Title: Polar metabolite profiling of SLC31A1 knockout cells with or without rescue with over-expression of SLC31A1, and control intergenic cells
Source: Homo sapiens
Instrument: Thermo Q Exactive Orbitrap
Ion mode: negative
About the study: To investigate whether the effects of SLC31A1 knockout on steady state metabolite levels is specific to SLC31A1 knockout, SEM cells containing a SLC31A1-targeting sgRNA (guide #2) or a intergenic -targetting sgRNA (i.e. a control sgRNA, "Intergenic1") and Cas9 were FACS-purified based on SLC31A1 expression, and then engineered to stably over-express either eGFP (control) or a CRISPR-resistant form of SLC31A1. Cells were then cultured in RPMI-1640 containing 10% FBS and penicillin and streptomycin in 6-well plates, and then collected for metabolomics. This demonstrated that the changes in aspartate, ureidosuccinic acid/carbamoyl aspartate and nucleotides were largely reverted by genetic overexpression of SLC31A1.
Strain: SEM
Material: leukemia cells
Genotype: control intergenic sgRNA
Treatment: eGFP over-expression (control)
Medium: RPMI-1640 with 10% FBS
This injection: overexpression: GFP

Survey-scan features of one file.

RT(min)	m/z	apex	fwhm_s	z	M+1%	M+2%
9.86	102.056	1.3e7	10	1	5	-
9.86	315.081	6.2e6	3	1	10	2
9.89	94.981	2.2e7	8	-	-	-
9.89	244.059	1.1e7	8	-	-	-
9.94	128.035	4.5e7	18	1	5	-
9.94	182.059	1.4e7	16	1	6	-
9.97	218.067	6.2e6	14	1	11	-
10.02	132.030	1.1e7	13	1	4	-
10.10	503.056	7.7e7	5	1	20	8
10.10	304.061	1.8e7	8	1	11	4
10.10	506.059	5.0e6	5	1	18	7
10.10	394.966	4.3e7	8	-	-	-
10.10	171.006	2.3e7	8	1	3	-
10.13	153.997	5.2e7	13	1	6	-
10.16	277.944	5.4e7	4	1	7	9
10.16	426.023	1.2e7	3	1	10	3
10.24	94.981	3.7e7	13	-	-	-
10.24	164.057	6.9e6	19	1	5	-
10.29	277.944	1.0e8	3	1	7	9
10.29	147.030	2.2e7	23	1	6	-
10.29	606.076	1.3e7	11	-	-	-
10.29	129.019	8.1e6	6	-	-	-
10.29	395.969	7.2e6	8	-	-	-
10.29	117.019	5.2e6	11	-	-	-
10.45	394.965	5.2e7	3	-	-	-
10.45	409.044	1.2e7	3	1	12	4
10.45	391.033	9.3e6	3	1	14	3
10.45	306.986	5.2e6	3	-	-	-
10.51	394.965	5.7e7	3	1	15	8
10.51	407.028	2.7e7	3	1	13	-
10.51	191.020	1.9e7	10	-	-	-
10.51	277.944	1.7e7	3	1	7	8
10.51	425.039	1.5e7	3	1	13	-
10.51	409.044	1.4e7	3	1	14	4
10.51	391.033	1.1e7	3	1	13	2
10.51	406.032	6.8e6	3	-	-	-
10.51	306.986	5.9e6	3	1	10	9
10.51	427.054	5.4e6	3	1	15	-
10.53	94.981	4.6e7	5	-	-	-
10.53	163.025	2.0e7	6	1	5	-
10.53	129.019	1.5e7	11	1	5	-
10.53	75.009	1.2e7	6	1	3	-
10.53	145.014	1.1e7	6	1	7	-
10.53	207.015	1.1e7	6	1	7	2
10.53	101.024	7.3e6	6	1	4	-
10.53	87.009	5.7e6	11	-	-	-
10.56	423.023	1.4e7	9	1	15	-
10.67	75.009	5.6e6	7	-	-	-
10.69	245.972	6.6e6	6	1	7	4
10.80	94.981	2.9e7	10	-	-	-
10.83	105.019	7.9e7	6	1	3	1
10.83	177.004	1.3e7	13	-	-	-
10.83	96.970	6.7e6	8	-	-	-
10.88	393.013	1.6e7	12	1	12	-
10.90	363.002	1.2e8	6	1	11	3
10.90	362.006	2.9e7	6	-	-	-
10.91	133.014	7.1e7	11	-	-	-
10.91	179.056	3.9e7	10	1	7	1
10.91	319.012	2.1e7	6	1	10	3
10.91	115.004	6.5e6	10	1	5	-
10.91	318.016	5.1e6	5	-	-	-
10.94	365.053	7.8e6	8	1	12	3
11.05	94.981	2.4e7	5	-	-	-
11.05	263.475	7.5e6	6	2	21	-
11.07	153.997	3.8e7	8	1	6	-
11.07	505.989	2.6e7	5	1	12	3
11.07	394.966	1.6e7	5	1	15	9
11.07	527.958	6.3e6	5	1	25	14
11.20	423.023	1.6e8	5	1	14	4
11.20	422.027	3.9e7	5	-	-	-
11.20	393.013	3.0e7	6	1	12	3
11.20	392.016	7.2e6	5	-	-	-
11.21	135.030	9.4e7	13	1	4	1
11.21	565.049	8.3e6	5	1	16	4
11.24	207.015	2.6e7	10	1	6	-
11.32	423.023	2.0e8	3	1	14	4
11.32	422.027	4.8e7	3	-	-	-
11.32	393.013	4.0e7	3	1	12	3
11.32	394.965	2.4e7	3	1	14	7
11.32	392.016	9.8e6	3	-	-	-
11.32	306.940	5.6e6	3	-	-	-
11.32	128.035	5.5e6	6	-	-	-
11.32	106.996	5.4e6	6	-	-	-
11.40	423.023	4.5e7	5	1	14	4
11.40	94.981	4.0e7	8	-	-	-
11.40	105.019	2.0e7	6	-	-	-
11.40	422.027	1.2e7	5	-	-	-
11.40	393.012	9.8e6	5	1	12	-
11.48	261.949	2.0e7	5	1	7	8
11.48	394.965	1.3e7	9	1	15	8
11.59	261.949	3.0e7	8	1	7	9
11.59	423.023	2.0e7	3	1	13	3
11.59	422.027	4.9e6	3	-	-	-
11.61	153.997	4.8e7	13	1	6	4
11.61	94.981	3.0e7	5	-	-	-
11.61	118.999	2.4e7	10	-	-	-
11.61	135.030	2.4e7	13	1	5	-
11.67	394.965	2.3e7	8	1	15	8
11.67	335.007	1.2e7	7	1	9	3
11.72	94.981	4.2e7	7	-	-	-
11.85	394.966	1.5e7	5	1	15	7
11.85	282.994	8.0e6	5	1	4	3
11.86	337.023	9.6e6	3	1	9	-
11.86	307.012	8.1e6	4	1	8	-
11.86	365.017	6.3e6	4	-	-	-
11.91	135.030	1.6e7	10	1	4	-
11.91	149.009	1.2e7	10	1	5	-
11.91	423.023	1.1e7	5	1	15	-
11.91	118.999	9.4e6	10	-	-	-
11.91	365.017	9.0e6	3	1	10	2
11.91	395.028	6.7e6	4	1	11	-
11.91	87.009	5.4e6	10	-	-	-
11.93	337.022	1.0e7	4	1	10	3
11.93	307.012	7.0e6	4	-	-	-
11.94	179.020	1.4e7	7	1	5	-
11.94	277.001	9.1e6	11	1	8	2
11.94	367.033	8.9e6	4	1	10	3
12.02	423.023	5.5e6	3	-	-	-
12.02	365.017	4.9e6	3	-	-	-
12.08	394.966	6.1e7	5	1	15	8
12.08	395.028	1.1e7	3	1	12	3
12.08	423.023	7.9e6	3	1	14	-
12.08	306.986	7.3e6	3	1	12	9
12.08	257.982	7.1e6	3	1	11	20
12.08	365.017	6.5e6	4	1	12	-
12.10	220.940	1.1e7	3	-	-	-
12.10	105.019	6.6e6	7	-	-	-
12.12	482.962	1.1e7	8	1	9	4
12.19	204.999	5.7e6	8	1	9	-
12.21	282.994	7.2e6	10	1	4	4
12.21	394.966	7.3e7	3	1	15	8
12.21	306.986	8.4e6	3	1	11	10
12.21	492.933	7.3e6	3	1	16	10
12.21	423.023	5.7e6	3	1	11	-
12.24	123.999	5.7e6	8	-	-	-
12.31	372.971	8.7e6	5	1	15	6
12.32	294.994	7.6e6	5	1	9	3
12.38	372.971	9.2e6	5	-	-	-
12.39	394.966	3.1e7	10	1	15	8
12.39	294.994	7.1e6	5	-	-	-
12.40	191.020	6.0e7	6	1	6	1
12.40	106.996	1.2e7	11	-	-	-
12.40	123.999	8.0e6	16	-	-	-
12.40	128.035	6.3e6	11	1	5	-
12.40	182.010	5.4e6	24	-	-	-
12.42	481.978	6.7e6	9	1	10	-
12.59	394.965	4.2e7	3	1	15	8
12.59	297.912	5.0e6	3	1	14	-
12.59	272.883	5.0e6	3	-	-	-
12.67	153.997	1.7e8	6	1	6	5
12.67	394.966	4.5e7	3	1	15	8
12.67	106.996	2.1e7	8	1	6	3
12.67	194.906	1.7e7	8	-	-	-
12.67	297.912	1.0e7	3	1	13	5
12.67	272.884	7.4e6	3	-	-	-
12.73	272.883	5.5e6	3	-	-	-
12.81	197.987	2.2e8	5	1	8	4
12.81	394.965	4.1e7	4	1	16	9
12.81	106.996	1.9e7	5	-	-	-
12.81	123.999	1.3e7	5	-	-	-
12.81	213.982	5.6e6	28	-	-	-
12.84	153.997	1.1e8	5	1	7	4
12.84	194.906	1.3e7	5	-	-	-
12.84	297.912	7.5e6	4	1	12	2
12.84	272.883	7.0e6	4	-	-	-
12.84	128.035	5.2e6	5	-	-	-
13.11	94.981	6.1e7	7	-	-	-
13.14	521.984	5.3e6	5	1	11	3
13.22	394.965	2.3e7	8	1	17	8
13.24	116.983	6.2e7	20	-	-	-
13.24	76.970	5.1e6	13	-	-	-
13.27	94.981	6.6e7	7	1	0	3
13.44	272.883	1.5e7	3	-	-	-
13.44	116.983	5.9e6	7	-	-	-
13.52	194.906	3.5e7	6	-	-	-
13.52	272.883	1.7e7	6	-	-	-
13.52	195.906	5.7e6	6	-	-	-
13.52	116.929	5.0e6	6	-	-	-
13.54	394.965	1.9e7	6	1	16	8
13.54	347.026	6.8e6	5	1	14	3
13.68	272.883	1.2e7	4	-	-	-
13.68	240.052	5.9e6	5	-	-	-
13.68	347.026	5.2e6	4	-	-	-
13.76	320.063	7.4e7	3	1	12	2
13.76	302.052	4.4e7	8	1	12	2
13.76	419.988	8.4e6	3	1	21	4
13.76	240.052	8.0e6	6	1	11	1
13.89	197.987	2.7e7	16	-	-	-
13.89	153.997	2.3e7	11	-	-	-
13.89	394.966	1.9e7	3	1	15	9
13.89	272.884	1.6e7	3	-	-	-
13.98	153.997	1.6e7	6	-	-	-
14.00	173.104	6.0e6	5	-	-	-
14.06	153.997	9.1e6	23	-	-	-
14.16	94.981	5.1e7	10	-	-	-
14.16	173.104	1.2e7	16	1	7	-
14.35	94.981	5.0e7	13	-	-	-
14.43	195.906	7.7e6	189	-	-	-
14.68	94.981	4.9e7	18	-	-	-
14.79	194.906	4.6e7	189	-	-	-
14.79	116.929	7.6e6	103	-	-	-
14.84	94.981	4.8e7	15	-	-	-
14.89	394.965	1.2e7	31	-	-	-
15.03	272.883	2.3e7	132	-	-	-
15.03	273.883	5.0e6	132	1	6	6
15.11	94.981	4.8e7	18	1	0	-
15.49	94.981	4.6e7	18	1	0	-
15.66	410.961	2.4e7	20	1	16	8
15.82	94.981	4.6e7	11	-	-	-
15.93	94.981	4.5e7	8	-	-	-
15.93	116.929	6.5e6	108	-	-	-
16.06	94.981	4.4e7	10	-	-	-
16.23	94.981	4.3e7	15	-	-	-
16.39	94.981	4.3e7	13	-	-	-
16.77	94.981	4.3e7	13	-	-	-
17.26	94.981	4.0e7	7	1	0	-
17.40	94.981	4.0e7	15	-	-	-
17.56	94.981	2.5e7	16	-	-	-
17.61	162.960	8.6e7	6	-	-	-
17.72	80.012	8.4e6	6	-	-	-
17.75	166.957	1.3e7	10	-	-	-
17.83	80.012	9.4e6	6	-	-	-
17.83	652.790	6.3e6	22	-	-	-
17.83	771.744	5.2e6	19	1	18	-
17.83	335.900	4.9e6	27	-	-	-
17.85	162.960	1.6e8	25	-	-	-
17.85	228.932	1.6e8	30	1	2	-
17.85	122.968	5.6e7	33	-	-	-
17.85	100.986	3.0e7	38	-	-	-
17.85	347.886	2.8e7	24	-	-	-
17.85	140.978	1.7e7	19	-	-	-
17.85	166.957	1.3e7	16	1	4	-
17.85	206.950	1.3e7	33	-	-	-
17.85	718.762	1.2e7	22	1	10	2
17.85	184.968	1.0e7	35	-	-	-
17.85	665.780	7.9e6	19	1	19	-
17.88	334.896	1.4e8	27	-	-	-
17.88	400.868	1.3e8	25	1	5	2
17.88	268.924	7.8e7	27	-	-	-
17.88	440.861	6.2e7	25	1	5	3
17.88	294.904	5.6e7	27	1	4	-
17.88	188.939	4.0e7	33	-	-	-
17.88	612.797	3.4e7	22	1	8	-
17.88	506.833	2.5e7	25	1	8	-
17.88	824.727	2.2e7	21	1	10	4
17.88	312.914	1.3e7	29	-	-	-
17.88	930.691	1.0e7	21	-	-	-
17.88	632.794	8.9e6	19	1	13	-
17.88	202.953	8.5e6	30	-	-	-
17.88	738.758	8.0e6	19	1	11	-
17.88	559.815	6.9e6	19	1	10	-
17.88	96.988	5.4e6	16	-	-	-
17.90	546.826	3.0e7	23	1	7	4
17.90	480.854	1.2e7	24	-	-	-
17.91	367.882	3.2e7	24	1	7	-
17.91	80.012	8.9e6	5	-	-	-
17.91	685.776	8.6e6	19	-	-	-
17.91	791.740	6.4e6	17	1	13	-
17.98	140.978	1.6e7	8	-	-	-
18.01	94.981	1.4e7	30	-	-	-
18.12	178.934	1.3e7	6	-	-	-
18.14	522.807	5.3e6	10	1	7	7
18.14	350.870	2.0e7	10	1	4	6
18.14	416.843	1.7e7	8	1	6	6
18.14	456.835	1.1e7	9	1	5	7
18.17	310.878	1.9e7	11	1	4	7
18.20	244.906	3.2e7	11	1	2	7
18.20	95.986	5.2e6	6	-	-	-
18.20	472.809	5.1e6	8	1	5	15
18.22	204.913	2.4e7	14	1	2	7
18.22	178.934	1.9e7	11	1	1	7
18.22	366.844	1.0e7	10	1	3	13
18.22	432.816	8.4e6	10	1	5	14
18.24	326.852	1.2e7	11	1	3	14
18.28	260.880	1.8e7	13	1	2	14
18.28	138.942	1.2e7	18	1	1	7
18.28	182.931	6.6e6	18	1	3	7
18.28	382.819	6.3e6	11	1	4	18
18.30	220.887	2.4e7	16	-	-	-
18.30	342.826	7.7e6	13	1	3	19
18.36	116.960	1.7e7	24	-	-	-
18.36	139.976	1.0e7	23	-	-	-
18.36	95.986	9.7e6	18	-	-	-
18.36	276.854	9.0e6	15	1	3	21
18.36	160.949	5.4e6	23	1	2	-
18.38	236.861	1.2e7	15	1	2	21
18.55	94.981	1.4e7	10	-	-	-
18.71	94.981	1.9e7	10	-	-	-
19.15	94.981	2.3e7	28	-	-	-
19.48	94.981	2.5e7	15	-	-	-
19.67	94.981	2.6e7	11	-	-	-
